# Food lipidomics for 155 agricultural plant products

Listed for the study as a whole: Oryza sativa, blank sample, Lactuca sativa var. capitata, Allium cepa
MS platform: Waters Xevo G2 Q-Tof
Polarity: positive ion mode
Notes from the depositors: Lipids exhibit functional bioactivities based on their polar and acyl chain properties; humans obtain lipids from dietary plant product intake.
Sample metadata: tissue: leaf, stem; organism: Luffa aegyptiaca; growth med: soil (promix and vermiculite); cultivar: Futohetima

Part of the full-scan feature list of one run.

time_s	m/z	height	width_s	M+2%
67	327.230	4.8e2	4	-
67	111.094	4.0e2	3	-
67	190.956	5.2e2	1	-
67	599.410	4.8e2	5	-
67	227.169	3.7e2	2	-
67	722.449	6.0e2	4	-
67	144.979	4.1e2	2	-
68	347.239	3.4e2	4	-
68	293.213	3.2e2	1	-
69	297.195	7.3e2	2	-
69	213.186	3.6e2	3	-
69	219.174	3.2e2	4	-
69	288.253	7.8e2	2	-
69	181.120	4.1e2	3	-
70	219.165	4.1e2	2	-
70	169.127	4.1e2	2	-
70	347.244	4.0e2	2	-
70	309.218	5.1e2	4	-
70	723.439	3.3e2	2	-
70	391.266	3.1e2	3	-
71	297.195	9.6e2	3	-
71	373.248	4.3e2	2	-
71	199.171	8.4e2	3	-
71	169.134	5.1e2	4	-
71	219.177	4.7e2	2	-
71	170.128	6.2e2	3	-
71	197.001	4.4e2	6	-
72	297.199	9.3e2	2	-
72	772.450	5.2e2	2	-
72	601.424	4.6e2	4	-
72	722.420	3.1e2	2	-
72	144.984	4.6e2	3	-
73	275.200	1.5e3	7	-
73	599.406	4.8e2	4	-
73	149.928	7.8e2	1	-
73	170.124	7.6e2	2	-
73	772.437	5.0e2	2	-
73	316.320	7.4e2	2	-
73	199.166	4.6e2	5	-
73	276.204	4.5e2	4	-
74	125.108	3.1e2	1	-
74	326.157	3.6e2	2	-
75	293.213	1.0e3	5	-
75	182.984	4.8e2	1	-
75	190.959	8.5e2	4	-
75	171.135	4.1e2	3	-
75	298.209	3.6e2	2	-
75	368.188	3.4e2	1	-
75	391.263	5.4e2	3	-
75	340.160	5.0e2	2	-
75	111.091	4.7e2	2	-
75	331.095	4.6e2	2	-
75	162.069	4.1e2	2	-
75	181.122	3.4e2	2	-
76	326.144	9.2e2	2	-
76	276.200	3.0e2	2	-
76	317.288	1.0e3	2	-
76	300.993	4.3e2	3	-
76	391.274	3.1e2	2	-
77	310.121	1.5e3	5	-
77	170.119	3.5e2	2	-
77	167.107	3.3e2	1	-
77	699.363	5.7e2	3	-
77	267.174	5.4e2	1	-
77	170.135	3.9e2	3	-
77	694.401	9.5e2	5	-
77	171.149	8.1e2	2	-
77	532.344	3.7e2	2	-
77	311.116	1.0e3	3	-
78	331.100	5.4e2	5	-
78	340.166	5.8e2	3	-
78	317.284	1.4e3	2	-
78	326.147	1.4e3	3	-
78	128.105	6.8e2	2	-
78	354.171	3.7e2	4	-
78	235.045	1.2e3	6	-
78	118.086	5.4e2	1	-
78	147.926	5.0e2	2	-
79	383.247	6.5e2	1	-
79	257.190	3.6e2	2	-
79	300.990	3.3e2	4	-
79	205.085	1.0e3	3	-
79	188.959	8.0e2	5	-
79	144.982	5.5e2	1	-
79	199.171	4.4e2	4	-
79	310.127	7.4e2	2	-
79	209.082	6.4e2	4	-
80	169.131	7.2e2	2	-
80	298.272	5.3e2	3	-
80	267.176	4.1e2	2	-
80	695.401	3.8e2	2	-
80	205.088	1.1e3	3	-
80	282.169	9.3e2	4	-
80	532.349	5.7e2	2	-
80	317.289	1.3e3	3	-
81	383.250	1.0e3	2	-
81	149.932	7.8e2	13	-
81	170.130	6.0e2	9	-
81	699.354	3.3e2	3	-
82	618.416	5.3e2	4	-
